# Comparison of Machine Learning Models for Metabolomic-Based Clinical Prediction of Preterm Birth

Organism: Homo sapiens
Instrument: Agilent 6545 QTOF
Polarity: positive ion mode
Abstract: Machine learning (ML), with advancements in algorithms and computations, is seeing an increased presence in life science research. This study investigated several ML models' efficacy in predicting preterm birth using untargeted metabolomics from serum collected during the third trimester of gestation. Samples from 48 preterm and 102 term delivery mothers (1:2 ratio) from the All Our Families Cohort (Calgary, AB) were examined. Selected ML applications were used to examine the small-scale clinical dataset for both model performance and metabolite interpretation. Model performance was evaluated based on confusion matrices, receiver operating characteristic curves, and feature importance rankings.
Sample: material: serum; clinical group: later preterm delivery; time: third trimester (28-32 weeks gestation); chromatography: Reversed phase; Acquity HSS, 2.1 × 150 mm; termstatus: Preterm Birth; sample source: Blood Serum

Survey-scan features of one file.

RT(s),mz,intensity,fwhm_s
202,167.996,1.9e3,3
202,191.029,1.5e3,4
202,109.064,1.4e3,4
202,169.047,1.3e3,3
202,228.122,1.2e3,3
202,317.128,9.3e2,6
202,378.198,8.5e2,3
202,124.007,8.1e2,4
202,183.101,1.8e3,4
202,167.067,1.3e3,4
202,367.148,4.9e3,6
202,334.172,2.7e3,3
202,432.209,2.5e3,4
202,289.124,1.5e3,5
202,243.182,3.9e3,3
202,260.148,3.3e3,5
202,241.068,2.6e3,5
202,202.107,2.5e3,3
202,506.245,2.1e3,5
202,254.138,1.6e3,10
202,61.007,1.1e3,16
202,337.172,9.1e2,4
202,242.069,8.8e2,4
202,202.047,8.0e2,5
203,184.097,3.3e3,3
203,367.182,2.3e3,4
203,425.187,2.3e3,2
203,237.073,1.4e3,4
203,163.034,1.3e3,4
203,485.356,9.6e2,4
203,226.101,8.6e2,1
203,445.240,2.5e3,4
203,395.177,2.2e3,4
203,464.235,1.6e3,4
203,170.081,1.5e3,3
203,437.310,9.0e2,3
203,219.074,8.8e2,3
203,228.129,8.6e2,1
203,120.531,8.4e2,5
203,349.138,8.2e2,6
203,321.142,3.5e3,3
203,194.079,1.9e3,4
203,249.156,1.4e3,3
203,316.162,1.0e3,5
203,298.095,8.6e2,3
204,120.080,2.2e3,4
204,299.158,1.9e3,3
204,358.182,8.2e2,3
204,139.051,7.1e3,3
204,256.175,4.7e3,3
204,323.100,4.4e3,3
204,139.553,9.2e2,2
204,102.091,8.4e2,5
205,201.109,3.7e3,6
205,277.105,1.3e3,2
205,233.089,8.6e2,3
205,293.146,5.0e3,6
205,87.028,1.9e3,3
205,145.017,1.3e3,3
205,154.075,8.8e2,2
205,219.054,3.9e3,3
205,73.064,2.0e3,3
205,133.051,1.3e3,3
205,107.541,8.9e2,3
206,223.143,1.4e3,5
206,89.059,1.4e3,3
206,205.044,1.1e3,4
206,126.091,9.4e2,4
206,285.148,8.4e2,4
206,111.043,3.5e3,3
206,167.002,3.0e3,4
206,144.101,2.5e3,3
206,569.290,2.4e3,3
206,208.094,2.3e3,6
206,271.078,8.5e2,7
206,117.102,5.2e3,3
206,180.063,1.2e3,7
207,346.174,1.2e3,3
207,200.127,5.1e3,3
207,135.055,1.9e3,4
207,693.366,1.8e3,3
207,241.154,1.6e3,4
207,267.131,1.4e3,4
207,221.169,1.1e3,4
207,542.293,6.6e3,3
207,478.250,3.7e3,6
207,247.114,2.0e3,9
207,297.091,1.8e3,3
207,152.081,1.8e3,3
207,462.219,1.1e3,11
207,485.245,8.1e2,4
208,390.198,5.0e3,8
208,203.053,3.0e3,5
208,195.063,2.7e3,5
208,249.060,2.4e3,5
208,379.183,4.4e3,3
208,409.187,4.3e3,2
208,143.072,4.2e3,3
208,130.065,3.8e3,4
208,117.057,3.0e3,3
208,257.098,2.9e3,13
208,302.146,2.6e3,3
208,142.065,2.3e3,4
208,115.054,2.0e3,4
208,228.084,1.2e3,3
208,707.345,1.1e3,8
208,548.378,8.0e2,9
208,394.232,5.1e3,7
208,160.075,1.9e3,3
208,287.109,1.9e3,5
208,270.096,1.8e3,5
208,91.054,1.7e3,4
208,289.048,1.2e3,3
208,492.229,1.1e3,3
208,420.209,1.0e3,7
209,301.128,2.6e3,4
209,212.090,1.2e3,12
209,531.276,9.1e2,11
209,349.144,9.1e2,4
209,431.225,6.2e3,3
209,238.106,1.9e3,11
209,266.099,1.6e3,4
209,596.313,9.6e2,4
209,152.070,9.1e2,5
209,515.282,2.7e3,3
210,305.153,4.6e3,3
210,178.133,5.9e3,5
210,464.235,3.8e3,3
210,346.181,3.0e3,4
210,317.124,1.8e3,2
210,373.190,1.4e3,12
210,197.128,1.4e3,9
210,299.112,1.4e3,4
210,143.107,8.0e2,4
210,289.125,6.1e3,4
210,114.091,3.0e3,4
211,321.150,2.9e3,7
211,196.094,1.1e3,7
211,332.131,8.9e2,3
211,172.052,3.9e3,3
211,315.140,2.0e3,11
211,240.122,3.8e3,6
211,237.159,3.2e3,3
211,209.137,1.5e3,4
211,153.091,1.0e3,7
211,262.104,9.4e2,4
211,124.046,8.0e2,4
212,281.112,3.5e3,4
212,178.084,1.8e3,15
212,255.083,1.3e3,6
212,207.107,1.1e3,4
212,258.107,9.0e2,5
212,210.110,8.1e2,7
212,233.063,5.6e3,3
212,189.123,3.3e3,3
212,257.045,2.2e3,5
212,602.312,1.9e3,3
212,115.075,1.7e3,4
212,177.051,1.3e3,6
212,168.063,1.9e3,5
212,102.091,1.8e3,3
212,199.156,1.3e3,3
212,253.154,9.8e2,5
212,335.158,9.7e2,14
212,173.107,9.5e2,4
212,128.070,8.2e2,4
213,242.137,9.7e2,3
213,273.130,1.5e3,4
213,167.068,1.1e3,5
213,388.183,9.5e2,4
213,320.164,8.1e2,10
213,432.209,6.4e3,6
213,575.302,9.4e2,5
213,286.126,8.0e2,4
214,404.214,5.5e3,7
214,337.172,2.2e3,5
214,171.062,1.7e3,4
214,693.366,1.3e3,5
214,189.013,8.3e2,5
214,319.162,5.3e3,9
214,96.520,1.9e3,4
214,97.991,1.2e3,4
214,95.049,9.9e2,5
214,327.078,6.3e3,2
214,153.052,6.0e3,4
214,150.043,4.2e3,3
214,261.064,3.1e3,4
214,582.297,2.5e3,3
214,448.240,2.3e3,6
214,193.045,1.3e3,4
214,85.012,8.6e2,3
215,113.059,6.3e3,4
215,299.145,5.5e3,4
215,105.525,5.3e3,4
215,126.091,4.1e3,3
215,131.036,3.4e3,4
215,299.079,2.4e3,2
215,210.043,1.7e3,4
215,226.015,1.6e3,4
215,215.022,1.0e3,4
215,543.289,3.4e3,3
215,103.590,2.8e3,3
215,140.068,2.2e3,10
215,56.049,1.7e3,3
215,433.211,1.3e3,5
215,195.149,1.1e3,3
215,273.156,8.1e2,3
215,148.112,3.1e3,4
215,410.226,2.7e3,6
215,165.138,2.1e3,4
215,298.125,1.5e3,5
216,418.227,4.0e3,9
216,200.127,2.9e3,3
216,180.063,1.6e3,4
216,545.292,4.0e3,6
216,259.114,3.2e3,4
216,243.119,2.3e3,5
216,303.140,5.3e3,4
216,158.117,3.7e3,3
216,617.313,2.9e3,5
216,379.182,2.0e3,3
216,154.084,1.9e3,3
216,168.099,1.8e3,4
216,132.102,1.6e3,3
216,235.062,1.5e3,5
216,211.057,1.5e3,3
217,239.088,2.8e3,6
217,180.099,1.7e3,5
217,109.041,1.3e3,5
217,159.065,1.3e3,3
217,242.138,1.3e3,3
217,225.073,4.9e3,4
217,208.094,3.5e3,3
217,275.135,1.7e3,10
217,142.158,1.3e3,3
217,216.123,9.5e2,3
217,263.079,2.0e3,6
217,194.079,1.7e3,4
218,259.078,3.4e3,3
218,515.282,1.4e3,3
218,141.091,9.6e2,4
218,374.202,8.8e2,3
218,189.123,5.3e3,3
218,267.124,8.0e2,10
218,653.360,8.0e2,3
218,304.139,1.2e3,6
219,314.149,2.2e3,3
219,142.133,2.1e3,3
219,437.224,1.2e3,3
219,556.308,1.2e3,9
220,379.192,4.0e3,3
220,208.133,3.5e3,4
220,133.065,3.3e3,3
220,117.549,3.1e3,4
220,413.214,2.7e3,5
220,76.523,2.3e3,4
220,96.080,2.2e3,4
220,171.099,1.7e3,3
220,97.538,1.1e3,4
220,106.041,9.6e2,4
220,239.070,9.3e2,3
220,311.127,2.5e3,2
220,153.578,2.2e3,3
220,125.535,1.4e3,4
220,122.546,1.4e3,3
220,124.006,1.3e3,4
220,189.607,1.2e3,2
220,282.100,1.1e3,3
220,214.015,1.2e3,3
221,234.109,2.4e3,3
221,163.034,8.9e2,3
221,212.118,3.9e3,4
221,322.115,1.7e3,3
221,531.313,3.2e3,2
221,155.154,1.8e3,5
221,239.136,1.4e3,3
221,219.084,8.7e2,5
222,158.096,2.6e3,4
222,184.097,2.0e3,4
222,172.097,9.2e2,4
222,287.159,1.7e3,6
222,344.157,1.2e3,3
223,367.126,1.3e3,4
223,283.174,5.1e3,3
223,161.065,4.4e3,3
223,238.104,2.5e3,4
223,137.559,9.1e2,3
223,213.110,5.0e3,4
223,209.137,4.3e3,2
223,200.164,9.2e2,4
223,226.164,8.1e2,3
224,122.045,3.3e3,3
224,81.017,3.0e3,4
224,163.072,2.6e3,3
224,142.054,1.6e3,2
224,239.186,1.5e3,4
224,102.032,1.3e3,3
224,180.577,1.1e3,2
224,167.077,8.4e2,3
224,225.043,3.7e3,3
224,297.130,2.3e3,4
224,131.049,2.0e3,4
224,136.046,1.1e3,3
224,130.029,1.1e3,4
224,151.078,1.0e3,4
224,160.064,9.3e2,2
224,240.120,5.9e3,3
224,207.062,3.6e3,5
224,335.157,1.5e3,4
224,187.096,1.3e3,8
224,249.070,1.3e3,6
224,110.536,1.0e3,4
224,243.054,8.0e2,7
225,193.094,6.0e3,3
225,653.360,2.1e3,3
225,200.089,1.9e3,3
225,273.130,1.6e3,4
225,284.182,8.2e2,6
225,169.086,1.9e3,4
225,365.176,1.5e3,8
225,252.132,1.1e3,3
226,352.221,1.3e3,3
226,206.117,9.6e2,4
226,159.113,4.7e3,3
226,129.102,3.7e3,4
226,538.264,1.9e3,3
226,351.180,8.2e2,3
227,239.138,1.8e3,5
227,211.143,1.1e3,4
227,264.122,8.2e2,4
227,180.099,5.0e3,7
227,155.106,3.9e3,3
227,359.166,3.9e3,4
227,257.045,1.3e3,3
227,282.124,1.4e3,5
228,343.031,1.4e3,3
228,171.112,3.8e3,3
228,239.088,3.6e3,7
228,144.101,2.6e3,3
228,254.136,1.1e3,5
228,190.083,1.0e3,6
228,133.538,9.4e2,8
228,388.182,8.6e2,7
228,193.084,3.6e3,6
228,167.106,1.0e3,13
229,125.107,1.6e3,4
229,432.209,1.3e3,3
229,344.157,1.1e3,3
229,617.314,2.2e3,8
229,156.102,1.3e3,10
229,472.216,8.0e2,3
229,197.078,6.6e3,6
229,178.083,3.3e3,4
229,464.235,1.6e3,3
230,102.091,3.9e3,4
230,315.147,2.0e3,4
230,197.128,1.4e3,3
230,271.114,4.0e3,4
230,448.240,2.2e3,8
230,295.130,1.6e3,4
230,160.169,1.4e3,4
230,252.121,8.3e2,5
230,139.075,1.5e3,8
230,501.266,1.4e3,16
230,174.149,1.3e3,4
230,151.075,9.5e2,4
230,113.025,8.3e2,5
231,246.169,4.0e3,4
231,243.083,3.7e3,6
231,291.131,1.6e3,5
231,152.107,1.4e3,4
231,111.080,1.3e3,6
231,101.950,1.1e3,61
231,333.114,9.2e2,3
231,248.127,8.5e2,4
231,188.070,4.7e3,3
231,181.084,4.3e3,11
231,97.065,1.2e3,6
231,146.058,1.0e3,8
231,520.260,9.3e2,6
231,483.256,4.4e3,14
231,269.098,1.2e3,9
231,144.080,1.0e3,4
231,361.172,9.9e2,3
231,290.158,9.1e2,4
232,294.132,3.3e3,5
232,490.250,2.6e3,3
232,546.295,2.3e3,9
232,556.309,1.9e3,8
232,335.164,1.3e3,4
232,215.089,5.5e3,3
232,285.130,4.7e3,4
232,575.303,1.1e3,5
232,168.018,8.9e2,3
232,307.128,4.7e3,7
232,505.300,3.2e3,10
232,389.177,3.2e3,5
232,185.115,2.5e3,3
232,202.180,1.3e3,3
232,590.322,1.1e3,16
